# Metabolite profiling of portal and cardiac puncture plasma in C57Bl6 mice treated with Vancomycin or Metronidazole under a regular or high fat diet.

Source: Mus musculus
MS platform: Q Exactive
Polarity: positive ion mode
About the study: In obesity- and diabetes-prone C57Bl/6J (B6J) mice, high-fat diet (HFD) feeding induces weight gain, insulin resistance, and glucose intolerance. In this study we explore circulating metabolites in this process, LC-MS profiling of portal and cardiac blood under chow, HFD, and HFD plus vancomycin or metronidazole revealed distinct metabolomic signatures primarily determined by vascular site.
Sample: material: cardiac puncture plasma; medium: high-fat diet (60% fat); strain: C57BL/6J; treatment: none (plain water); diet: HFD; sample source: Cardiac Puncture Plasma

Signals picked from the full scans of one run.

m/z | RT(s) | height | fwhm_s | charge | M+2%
344.225 | 283 | 5.5e5 | 1 | - | -
561.352 | 283 | 1.7e6 | 2 | 1 | -
160.010 | 283 | 7.5e5 | 2 | - | -
163.059 | 283 | 3.8e5 | 2 | - | -
157.040 | 284 | 1.0e6 | 2 | - | -
377.142 | 284 | 3.9e5 | 3 | - | -
640.041 | 284 | 4.4e5 | 2 | - | -
533.302 | 284 | 3.0e5 | 3 | - | -
83.015 | 284 | 7.0e5 | 8 | - | -
284.204 | 285 | 1.1e6 | 2 | - | -
697.203 | 285 | 9.0e5 | 2 | - | -
218.047 | 285 | 5.0e5 | 4 | - | -
159.953 | 285 | 3.2e5 | 2 | - | -
168.064 | 286 | 1.0e6 | 3 | - | -
161.026 | 286 | 1.0e6 | 5 | - | -
160.012 | 286 | 9.8e5 | 3 | - | -
139.053 | 286 | 4.4e5 | 3 | - | -
81.014 | 286 | 1.5e6 | 8 | - | -
259.073 | 287 | 5.0e5 | 2 | - | -
462.264 | 287 | 1.4e6 | 3 | - | -
160.071 | 287 | 3.8e5 | 2 | - | -
256.173 | 287 | 1.4e6 | 5 | - | -
594.307 | 287 | 9.4e5 | 2 | - | -
498.285 | 287 | 1.9e6 | 3 | - | -
160.013 | 288 | 9.2e5 | 3 | - | -
157.027 | 288 | 2.1e6 | 3 | - | -
77.528 | 288 | 3.8e5 | 2 | - | -
157.028 | 288 | 1.5e6 | 5 | - | -
151.060 | 288 | 3.6e5 | 7 | - | -
157.042 | 289 | 1.5e6 | 2 | - | -
538.278 | 289 | 7.1e5 | 4 | - | -
79.035 | 289 | 1.1e6 | 3 | - | -
408.321 | 289 | 4.2e5 | 6 | - | -
640.064 | 290 | 8.5e5 | 4 | - | -
160.015 | 290 | 7.9e5 | 2 | - | -
79.051 | 291 | 3.1e5 | 2 | - | -
79.028 | 291 | 2.2e6 | 4 | - | -
79.039 | 291 | 1.4e6 | 5 | - | -
79.003 | 291 | 9.9e5 | 3 | - | -
78.947 | 291 | 2.7e5 | 3 | - | -
101.003 | 292 | 1.4e6 | 4 | - | -
391.098 | 292 | 8.7e5 | 2 | - | -
616.170 | 292 | 6.6e5 | 2 | - | -
383.113 | 292 | 5.6e5 | 4 | - | -
295.064 | 292 | 6.7e5 | 1 | - | -
640.053 | 292 | 4.4e5 | 1 | - | -
386.144 | 293 | 6.0e5 | 3 | - | -
171.148 | 293 | 5.1e5 | 2 | - | -
83.016 | 293 | 5.6e5 | 1 | - | -
366.098 | 293 | 5.2e5 | 3 | - | -
138.042 | 294 | 2.0e6 | 9 | - | -
273.082 | 294 | 8.1e5 | 2 | - | -
163.059 | 295 | 1.5e6 | 11 | - | -
244.077 | 295 | 5.9e5 | 5 | - | -
652.332 | 295 | 8.9e5 | 3 | 1 | -
162.075 | 296 | 8.2e5 | 7 | - | -
181.089 | 296 | 8.0e5 | 6 | - | -
536.321 | 296 | 9.1e5 | 3 | - | -
482.281 | 296 | 7.8e5 | 3 | - | -
464.271 | 296 | 4.9e5 | 3 | - | -
109.028 | 296 | 3.7e5 | 6 | - | -
784.371 | 297 | 4.4e5 | 3 | 1 | -
561.353 | 297 | 2.9e5 | 2 | - | -
538.278 | 298 | 2.2e6 | 5 | 1 | -
85.028 | 298 | 1.9e6 | 11 | - | -
79.010 | 298 | 5.6e5 | 3 | - | -
144.065 | 298 | 3.2e5 | 2 | - | -
500.279 | 298 | 4.7e5 | 3 | - | -
127.038 | 298 | 1.5e6 | 9 | - | -
271.090 | 298 | 1.2e6 | 7 | - | -
139.049 | 298 | 3.4e5 | 3 | - | -
99.043 | 298 | 2.2e5 | 3 | - | -
360.147 | 299 | 2.9e5 | 2 | - | -
204.085 | 299 | 2.8e5 | 5 | - | -
146.052 | 299 | 3.3e5 | 1 | - | -
383.113 | 299 | 2.8e5 | 2 | - | -
533.300 | 299 | 1.8e5 | 2 | - | -
97.028 | 299 | 1.1e6 | 5 | - | -
651.528 | 299 | 5.1e5 | 2 | 1 | 21
344.079 | 299 | 3.8e5 | 2 | - | -
177.065 | 299 | 3.7e5 | 2 | - | -
270.083 | 299 | 2.6e5 | 4 | - | -
136.038 | 299 | 1.6e6 | 3 | - | -
154.062 | 299 | 4.5e5 | 2 | - | -
169.027 | 299 | 2.5e5 | 1 | - | -
244.077 | 300 | 6.3e5 | 3 | - | -
625.513 | 300 | 7.9e5 | 4 | 1 | -
583.319 | 300 | 1.9e5 | 2 | - | -
118.064 | 301 | 3.5e5 | 3 | - | -
623.497 | 301 | 2.3e5 | 3 | - | -
613.513 | 302 | 1.9e5 | 3 | - | -
532.366 | 302 | 1.9e5 | 4 | - | -
599.499 | 302 | 2.9e6 | 3 | - | -
227.149 | 302 | 5.0e5 | 4 | - | -
140.999 | 302 | 4.1e5 | 33 | - | -
580.411 | 302 | 2.3e5 | 2 | - | -
600.502 | 303 | 1.4e6 | 3 | - | -
630.548 | 303 | 5.0e5 | 2 | 1 | -
522.371 | 303 | 3.0e5 | 6 | - | -
538.278 | 303 | 2.9e5 | 3 | - | -
